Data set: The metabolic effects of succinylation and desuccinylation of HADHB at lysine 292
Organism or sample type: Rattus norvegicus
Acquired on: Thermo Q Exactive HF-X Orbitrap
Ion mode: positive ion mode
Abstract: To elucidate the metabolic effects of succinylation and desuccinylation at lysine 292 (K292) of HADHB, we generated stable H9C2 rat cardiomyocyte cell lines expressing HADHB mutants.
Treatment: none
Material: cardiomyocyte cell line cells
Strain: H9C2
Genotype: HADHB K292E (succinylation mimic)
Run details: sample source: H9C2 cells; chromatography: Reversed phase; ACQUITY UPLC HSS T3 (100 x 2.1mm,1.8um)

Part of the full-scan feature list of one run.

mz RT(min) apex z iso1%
488.1529 4.20 5.4e6 - -
172.0396 4.20 2.8e6 - -
264.0477 4.20 2.6e6 - -
110.0651 4.20 2.2e6 - -
173.0706 4.20 2.0e6 - -
266.0480 4.20 1.7e6 - -
714.7215 4.20 1.6e6 - -
248.0757 4.20 1.5e6 - -
274.1648 4.20 1.3e6 - -
563.3021 4.20 1.2e6 - -
363.2277 4.20 1.0e6 - -
128.0756 4.20 1.0e6 - -
95.0497 4.20 7.2e5 - -
456.1276 4.22 8.2e6 1 21
234.2066 4.22 3.3e6 - -
166.0322 4.22 2.1e6 - -
198.1857 4.22 7.9e5 - -
180.1592 4.23 8.1e6 1 10
107.0708 4.23 5.1e6 - -
192.1025 4.23 3.5e6 - -
89.0602 4.23 2.9e6 - -
216.1956 4.23 1.7e6 - -
201.0891 4.23 1.2e6 - -
83.0663 4.23 9.4e5 - -
83.0862 4.23 9.0e5 - -
164.0426 4.23 8.0e5 - -
265.1419 4.23 7.6e5 - -
714.6394 4.24 1.3e6 - -
103.0588 4.24 8.8e5 - -
79.9904 4.24 7.1e5 - -
793.3990 4.25 1.6e6 - -
318.1708 4.25 7.5e5 - -
177.1119 4.26 2.9e6 - -
199.0947 4.26 2.8e6 - -
659.9012 4.26 1.7e6 - -
397.1802 4.26 1.6e6 - -
549.5098 4.26 8.3e5 - -
304.1574 4.28 6.2e6 1 18
278.9889 4.28 1.7e6 - -
213.9827 4.28 9.4e5 - -
93.1408 4.28 6.9e5 - -
119.0496 4.29 2.1e6 - -
557.9876 4.29 1.7e6 3 105
170.1178 4.29 1.2e6 - -
165.1276 4.29 1.1e6 - -
877.4332 4.29 1.0e6 - -
659.5896 4.29 9.5e5 - -
157.0856 4.29 7.2e5 - -
183.1382 4.30 1.5e6 - -
549.3997 4.30 1.1e6 - -
225.0426 4.32 2.1e6 - -
223.1312 4.32 1.5e6 - -
257.1360 4.32 1.4e6 - -
80.9485 4.32 9.1e5 - -
180.0812 4.32 8.2e5 - -
163.1123 4.33 1.6e6 - -
305.2223 4.33 1.4e6 - -
659.8266 4.33 1.1e6 - -
195.1004 4.33 9.2e5 - -
150.0911 4.34 4.5e6 - -
246.1703 4.34 1.0e6 - -
182.0318 4.34 7.0e5 - -
835.2648 4.35 2.1e6 - -
142.1226 4.35 1.7e6 - -
253.1419 4.35 1.5e6 - -
209.0382 4.35 1.4e6 - -
246.2057 4.35 1.4e6 - -
709.7926 4.35 1.3e6 - -
244.1548 4.35 9.5e5 - -
448.2115 4.38 3.0e6 - -
262.1651 4.38 1.6e6 - -
621.0657 4.38 1.3e6 - -
779.5134 4.38 8.1e5 - -
216.1598 4.39 7.9e6 - -
198.1483 4.39 5.6e6 - -
238.1417 4.39 2.7e6 - -
267.1204 4.39 1.9e6 - -
170.1541 4.39 1.9e6 - -
524.1748 4.39 1.7e6 - -
218.1211 4.40 6.1e6 - -
235.1313 4.40 1.2e6 - -
83.0551 4.40 9.9e5 - -
149.0962 4.40 9.1e5 - -
218.9848 4.40 9.0e5 - -
243.1570 4.40 8.6e5 - -
260.1638 4.41 3.4e6 - -
340.1583 4.41 3.1e6 - -
260.1859 4.41 1.6e6 - -
207.1001 4.41 1.1e6 - -
760.5789 4.41 9.1e5 - -
281.1727 4.41 8.8e5 - -
353.1865 4.43 3.0e6 - -
358.1425 4.43 2.4e6 - -
314.1786 4.43 1.2e6 - -
124.0757 4.43 9.5e5 - -
329.1533 4.44 4.4e6 1 18
129.1277 4.44 2.2e6 - -
166.1061 4.44 1.8e6 - -
659.6715 4.44 1.3e6 - -
267.1579 4.44 1.2e6 - -
